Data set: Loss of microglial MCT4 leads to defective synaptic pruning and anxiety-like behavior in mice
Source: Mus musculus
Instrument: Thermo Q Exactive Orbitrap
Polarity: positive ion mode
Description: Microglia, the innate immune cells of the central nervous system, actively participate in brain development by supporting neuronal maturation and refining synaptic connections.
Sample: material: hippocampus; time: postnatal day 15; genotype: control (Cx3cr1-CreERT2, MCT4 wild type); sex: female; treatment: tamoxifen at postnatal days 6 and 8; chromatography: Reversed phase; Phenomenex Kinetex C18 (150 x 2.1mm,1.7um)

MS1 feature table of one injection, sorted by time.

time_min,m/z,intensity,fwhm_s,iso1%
3.60,88.112,6.5e3,3,-
3.60,81.393,5.1e3,10,-
3.60,124.923,4.7e3,2,-
3.60,94.065,4.2e3,3,-
3.60,84.911,4.1e3,2,-
3.60,818.508,2.8e3,9,-
3.60,780.045,2.7e3,8,-
3.60,81.505,2.5e3,11,-
3.60,358.835,2.4e3,4,-
3.60,96.922,2.4e3,6,-
3.60,89.393,2.4e3,9,-
3.60,442.797,2.0e3,4,-
3.61,114.066,3.9e4,3,-
3.61,111.519,1.7e4,15,-
3.61,81.988,3.6e3,3,-
3.62,401.342,8.4e3,3,-
3.64,140.082,2.5e4,2,-
3.64,179.093,1.9e4,2,-
3.64,148.087,4.4e3,3,-
3.66,798.091,2.3e3,8,-
3.66,196.017,1.9e3,5,-
3.66,170.097,2.9e5,3,-
3.66,86.097,2.4e4,4,-
3.66,81.393,4.5e3,3,-
3.67,74.071,2.6e4,3,-
3.67,122.925,2.1e4,3,-
3.67,702.215,1.0e4,2,47
3.67,274.873,9.8e3,6,-
3.67,290.847,5.9e3,4,-
3.67,124.923,4.2e3,6,-
3.67,85.076,2.6e3,5,-
3.67,666.604,2.5e3,13,-
3.67,760.657,2.3e3,12,-
3.67,388.306,2.2e3,11,-
3.67,342.861,2.1e3,10,-
3.68,103.955,4.8e4,5,-
3.68,156.042,3.7e3,6,-
3.68,132.048,2.4e3,6,-
3.68,101.068,2.1e3,6,-
3.68,125.084,1.9e3,5,-
3.69,84.508,2.2e4,13,-
3.69,87.062,6.3e3,6,-
3.69,822.094,2.2e3,5,-
3.70,510.784,2.9e3,8,-
3.70,71.061,2.9e3,4,-
3.70,226.159,2.8e3,6,-
3.72,79.990,3.8e4,4,-
3.72,338.342,3.4e4,3,23
3.72,152.022,7.8e3,3,-
3.72,206.886,5.0e3,6,-
3.72,276.872,3.0e3,11,-
3.72,115.070,2.5e3,6,-
3.72,551.632,2.3e3,14,-
3.72,90.507,2.0e3,3,-
3.72,793.054,1.9e3,12,-
3.72,326.887,1.9e3,5,-
3.72,85.040,1.8e4,4,-
3.72,100.063,1.8e4,4,-
3.72,99.055,1.1e4,4,-
3.73,342.337,6.2e3,4,-
3.73,610.185,2.4e3,20,-
3.73,89.393,2.4e3,4,-
3.74,344.280,3.1e4,4,19
3.74,820.527,1.5e4,3,36
3.74,848.555,8.8e3,4,39
3.74,550.628,6.1e3,3,-
3.74,744.553,4.3e3,4,-
3.74,820.077,4.1e3,4,-
3.74,846.542,3.9e3,7,-
3.74,726.534,3.8e3,3,-
3.74,81.505,3.4e3,4,-
3.74,84.284,3.4e3,7,-
3.74,812.522,2.4e3,6,-
3.74,90.177,2.3e3,10,-
3.74,89.953,2.3e3,8,-
3.74,83.835,2.2e3,4,-
3.76,782.062,7.0e3,8,-
3.77,766.539,2.5e4,3,-
3.77,775.548,1.8e4,3,-
3.77,796.527,1.4e4,3,-
3.77,772.078,1.2e4,15,-
3.77,810.601,2.6e5,2,-
3.77,786.601,1.8e5,6,-
3.77,358.217,9.4e4,1,-
3.77,84.508,6.9e4,2,-
3.77,724.528,3.8e4,3,53
3.78,732.554,5.8e5,2,41
3.78,194.118,4.9e5,1,-
3.78,80.948,4.0e5,1,-
3.78,118.086,2.1e5,3,-
3.78,754.537,2.1e5,2,68
3.78,808.585,1.9e5,3,54
3.78,284.910,1.9e5,1,-
3.78,804.552,1.8e5,2,-
3.78,850.555,1.6e5,2,-
3.78,706.539,1.6e5,2,-
3.78,524.371,1.5e5,4,-
3.78,242.925,1.5e5,1,-
3.78,832.583,9.7e4,2,-
3.78,354.932,9.7e4,1,-
3.78,834.602,9.5e4,2,42
3.78,780.552,9.0e4,2,-
3.78,249.915,8.4e4,1,-
3.78,518.322,7.2e4,1,-
3.78,806.565,6.5e4,2,-
3.78,748.528,5.4e4,4,49
3.78,104.107,5.9e5,2,-
3.78,176.144,5.0e5,3,-
3.78,81.045,3.1e5,2,-
3.78,758.570,2.4e5,3,53
3.78,165.114,2.3e5,2,-
3.78,88.076,2.2e5,1,-
3.78,108.081,2.1e5,2,-
3.78,97.076,2.0e5,1,-
3.78,111.092,2.0e5,2,-
3.78,148.112,1.8e5,1,-
3.78,76.076,1.5e5,1,-
3.79,223.015,5.4e5,2,-
3.79,372.232,2.8e5,2,-
3.79,95.060,2.7e5,2,-
3.79,179.025,2.7e5,2,-
3.79,96.972,1.9e5,2,-
3.79,88.112,1.5e5,2,-
3.79,219.033,3.9e5,3,-
3.79,94.545,3.6e5,6,-
3.79,474.846,2.7e5,2,-
3.79,206.014,2.5e5,3,-
3.79,69.994,2.3e5,3,-
3.79,70.493,2.0e5,2,-
3.79,99.959,1.8e5,3,-
3.79,296.965,1.6e5,2,-
3.79,325.923,1.4e5,2,-
3.80,82.022,6.0e5,1,-
3.80,188.958,6.0e5,3,-
3.80,405.824,5.9e5,2,-
3.80,161.995,5.6e5,2,-
3.80,99.012,5.2e5,3,-
3.80,134.530,5.0e5,2,-
3.80,95.044,4.8e5,9,-
3.80,114.559,4.6e5,3,-
3.80,188.979,4.3e5,3,-
3.80,163.491,4.1e5,4,-
3.80,172.976,3.7e5,3,-
3.80,392.259,3.4e5,3,-
3.80,99.011,3.3e5,3,-
3.80,67.996,3.3e5,2,-
3.80,176.499,2.9e5,2,-
3.80,242.022,2.9e5,4,-
3.80,89.011,2.4e5,4,-
3.80,100.957,2.2e5,3,-
3.80,461.871,2.1e5,2,-
3.80,130.037,1.8e5,4,-
3.80,211.004,1.8e5,5,-
3.80,168.994,1.5e5,4,-
3.80,145.980,1.4e5,2,-
3.81,105.954,6.4e5,2,-
3.81,178.027,6.2e5,3,-
3.81,300.920,6.1e5,2,-
3.81,359.819,6.1e5,2,-
3.81,169.006,6.0e5,4,-
3.81,310.948,5.9e5,3,-
3.81,420.763,5.6e5,3,60
3.81,98.961,5.3e5,3,-
3.81,115.964,5.3e5,2,-
3.81,410.762,4.8e5,3,-
3.81,310.162,4.8e5,2,-
3.81,431.756,4.7e5,3,59
3.81,298.274,4.7e5,1,-
3.81,296.146,4.6e5,5,-
3.81,185.007,4.4e5,3,-
3.81,230.890,4.2e5,1,-
3.81,563.777,4.1e5,2,-
3.81,472.735,4.0e5,2,-
3.81,473.236,3.9e5,1,-
3.81,415.261,3.8e5,2,-
3.81,385.754,3.7e5,3,-
3.81,127.967,3.7e5,4,-
3.81,174.002,3.5e5,2,-
3.81,162.472,3.5e5,2,-
3.81,73.532,3.5e5,1,-
3.81,145.981,3.4e5,3,-
3.81,415.763,3.4e5,3,-
3.81,167.982,3.2e5,5,-
3.81,269.921,3.2e5,2,-
3.81,197.001,3.1e5,3,-
3.81,491.713,3.1e5,3,-
3.81,184.018,3.0e5,2,-
3.81,95.973,2.9e5,3,-
3.81,466.706,2.9e5,2,62
3.81,83.517,2.9e5,3,-
3.81,339.904,2.9e5,3,-
3.81,313.929,2.8e5,6,-
3.81,234.459,2.7e5,3,-
3.81,288.641,2.7e5,4,-
3.81,406.759,2.6e5,3,-
3.81,126.956,2.5e5,3,-
3.81,212.032,2.4e5,4,-
3.81,69.495,2.3e5,2,-
3.81,117.028,2.3e5,3,-
3.81,100.932,2.3e5,3,-
3.81,189.489,2.2e5,6,-
3.81,104.532,2.2e5,4,-
3.81,103.532,2.2e5,4,-
3.81,431.824,2.1e5,2,-
3.81,142.959,2.1e5,5,-
3.81,496.339,2.0e5,5,-
3.81,125.038,2.0e5,4,-
3.81,316.936,1.8e5,3,-
3.81,211.011,1.8e5,4,-
3.81,103.034,1.7e5,8,-
3.81,860.510,1.6e5,2,-
3.81,401.727,1.4e5,2,-
3.81,176.996,1.4e5,2,-
3.81,428.269,2.9e5,2,-
3.81,80.050,1.1e5,3,-
3.82,414.253,2.0e5,3,-
3.82,192.062,1.6e5,2,-
3.82,185.024,5.1e5,9,-
3.82,200.013,4.3e5,6,-
3.82,160.984,3.8e5,9,-
3.82,183.982,3.2e5,4,-
3.82,192.022,3.2e5,7,-
3.82,411.263,2.6e5,4,-
3.82,237.020,2.5e5,7,-
3.82,316.891,2.5e5,4,-
3.82,493.248,2.0e5,3,-
3.82,89.001,2.0e5,3,-
3.82,544.339,1.8e5,4,-
3.82,291.647,1.6e5,4,-
3.82,97.076,1.4e5,5,-
3.82,395.796,1.3e5,3,-
3.82,162.984,1.2e5,8,-
3.83,299.633,5.1e5,2,-
3.83,133.993,2.6e5,10,-
3.83,197.014,1.9e5,3,-
3.83,161.495,1.8e5,2,-
3.83,213.011,1.3e5,2,-
3.83,115.964,5.3e5,12,-
3.83,115.016,5.0e5,5,-
3.83,154.981,4.6e5,4,-
3.83,190.979,4.2e5,10,-
3.83,131.930,4.2e5,6,-
3.83,401.246,3.7e5,3,-
3.83,123.545,3.3e5,5,-
3.83,116.015,3.1e5,4,-
3.83,182.974,2.9e5,3,-
3.83,192.976,2.8e5,8,-
3.83,143.061,2.8e5,3,-
3.83,341.924,2.7e5,7,-
3.83,113.519,2.6e5,2,-
3.83,106.029,2.6e5,5,-
3.83,113.960,2.2e5,5,-
3.83,93.504,1.9e5,3,-
3.83,110.046,1.5e5,4,-
3.83,102.509,1.4e5,4,-
3.83,198.021,1.2e5,3,-
3.83,212.986,1.1e5,5,-
3.84,302.914,5.3e5,5,-
3.84,321.885,2.7e5,4,-
3.84,277.860,1.9e5,4,-
3.84,137.038,1.8e5,5,-
3.84,154.005,1.4e5,4,-
3.84,89.002,1.4e5,5,-
3.84,150.996,4.1e5,14,-
3.84,150.988,1.1e5,4,-
3.85,165.983,6.2e5,9,-
3.85,108.023,5.3e5,9,-
3.85,211.988,4.2e5,5,-
3.85,194.975,1.5e5,6,-
3.85,126.542,1.4e5,2,-
3.85,156.984,1.3e5,6,-
3.85,166.991,5.3e5,7,-
3.85,116.524,5.1e5,7,-
3.85,170.961,4.1e5,5,-
3.85,217.980,3.4e5,5,-
3.85,524.371,1.6e5,3,-
3.85,196.994,1.4e5,7,-
3.85,193.007,1.3e5,7,-
3.85,218.978,1.3e5,3,-
3.85,169.002,1.2e5,7,-
3.85,202.510,1.1e5,3,-
3.85,401.748,1.0e5,3,-
3.86,308.858,1.9e5,3,-
3.86,166.004,1.1e5,7,-
3.86,193.504,2.3e5,4,-
3.86,125.530,2.1e5,4,-
3.86,102.509,1.0e5,2,-
3.87,133.927,9.7e4,5,-
3.87,169.017,9.1e4,3,-
3.87,102.038,5.5e5,4,-
3.87,102.030,5.5e5,4,-
3.87,112.520,5.4e5,7,-
3.87,247.943,4.6e5,7,-
3.87,126.972,4.6e5,18,-
3.87,151.006,4.3e5,11,-
3.87,72.937,3.6e5,8,-
3.87,103.037,3.5e5,8,-
3.87,275.938,2.3e5,8,-
3.87,139.012,2.1e5,8,-
3.87,148.061,1.8e5,13,-
3.87,282.910,1.7e5,6,-
3.87,157.029,1.6e5,6,-
3.87,155.003,1.5e5,5,-
3.87,197.014,1.5e5,5,-
3.87,154.967,1.4e5,5,-
3.87,102.066,1.2e5,6,-
3.87,221.994,1.2e5,7,-
3.87,173.957,1.2e5,4,-
3.87,99.514,1.2e5,3,-
3.87,325.921,1.1e5,7,-
3.87,106.046,9.9e4,5,-
3.87,132.004,9.9e4,8,-
3.87,112.023,9.5e4,3,-
3.87,115.522,9.2e4,5,-
3.87,112.956,8.7e4,5,-
3.88,82.022,5.7e5,4,-
3.88,96.961,4.1e5,2,-
3.88,124.956,4.0e5,10,-
3.88,216.981,3.8e5,5,-
3.88,133.033,3.4e5,3,-
3.88,168.999,2.5e5,8,-
3.88,101.984,2.0e5,5,-
3.88,198.011,1.9e5,5,-
3.88,122.542,1.9e5,3,-
3.88,193.989,1.8e5,12,-
3.88,139.023,1.4e5,9,-
3.88,127.045,1.2e5,5,-
3.88,179.991,1.2e5,9,-
3.88,169.009,1.0e5,4,-
3.88,170.981,8.6e4,6,-
3.88,184.018,7.2e4,3,-
3.88,224.988,2.4e5,10,-
3.88,92.503,1.1e5,6,-
3.89,130.492,1.8e5,13,-
3.89,139.024,1.7e5,10,-
3.89,134.045,1.1e5,10,-
3.89,98.515,1.0e5,3,-
3.89,225.987,8.9e4,2,-
3.89,169.997,7.2e4,5,-
3.90,200.033,1.6e5,12,-
3.90,354.932,1.1e5,10,-
3.90,182.962,1.1e5,14,-
3.90,176.499,1.1e5,5,-
3.90,69.495,1.0e5,3,-
3.90,190.957,7.9e4,4,-
3.90,117.025,7.5e4,3,-
3.90,192.062,6.6e4,4,-
3.90,119.014,2.1e5,12,-
3.90,122.552,1.9e5,2,-
3.90,113.960,1.4e5,5,-
3.90,131.024,1.4e5,4,-
3.90,196.039,1.2e5,2,-
3.90,80.050,1.1e5,13,-
3.90,147.984,9.0e4,4,-
3.92,231.971,8.8e4,4,-
3.92,150.506,7.8e4,5,-
3.92,87.004,7.1e4,8,-
3.92,93.504,7.2e4,3,-
3.92,169.017,5.6e4,5,-
3.93,165.994,1.2e5,12,-
3.93,89.003,8.6e4,8,-
3.93,171.519,8.0e4,3,-
3.93,176.996,6.6e4,2,-
3.93,184.074,6.6e4,3,-
3.93,154.978,1.5e5,6,-
3.93,195.025,6.3e4,3,-
3.93,198.001,5.1e4,2,-
3.94,207.985,3.0e5,22,-
3.94,159.006,1.1e5,10,-
3.94,125.964,8.5e4,10,-
3.94,102.509,8.4e4,2,-
3.94,194.118,2.4e5,12,-
3.94,113.960,1.4e5,7,-
3.94,109.989,8.7e4,6,-
3.94,221.017,6.7e4,19,-
3.96,107.518,9.6e4,10,-
3.97,91.006,5.6e5,11,-
3.97,91.505,3.5e5,6,-
3.97,117.066,1.2e5,8,-
3.97,91.009,7.9e4,2,-
3.97,91.025,7.1e4,3,-
3.97,154.984,6.0e5,5,-
3.97,183.986,2.4e5,2,-
3.97,144.043,2.0e5,18,-
3.97,126.537,1.3e5,3,-
3.97,116.107,1.2e5,14,-
3.97,140.068,1.1e5,3,-
3.97,161.050,1.0e5,20,-
3.97,154.005,8.6e4,4,-
3.97,230.962,8.1e4,10,-
3.97,243.017,5.3e4,3,-
3.97,166.983,4.6e4,2,-
3.98,113.036,1.6e5,5,-
3.98,114.961,5.0e4,3,-
3.98,122.552,1.1e5,3,-
3.99,82.022,4.0e5,2,-
3.99,98.515,9.2e4,5,-
3.99,186.118,8.0e4,13,-
3.99,69.495,5.9e4,4,-
4.00,292.999,7.8e4,12,-
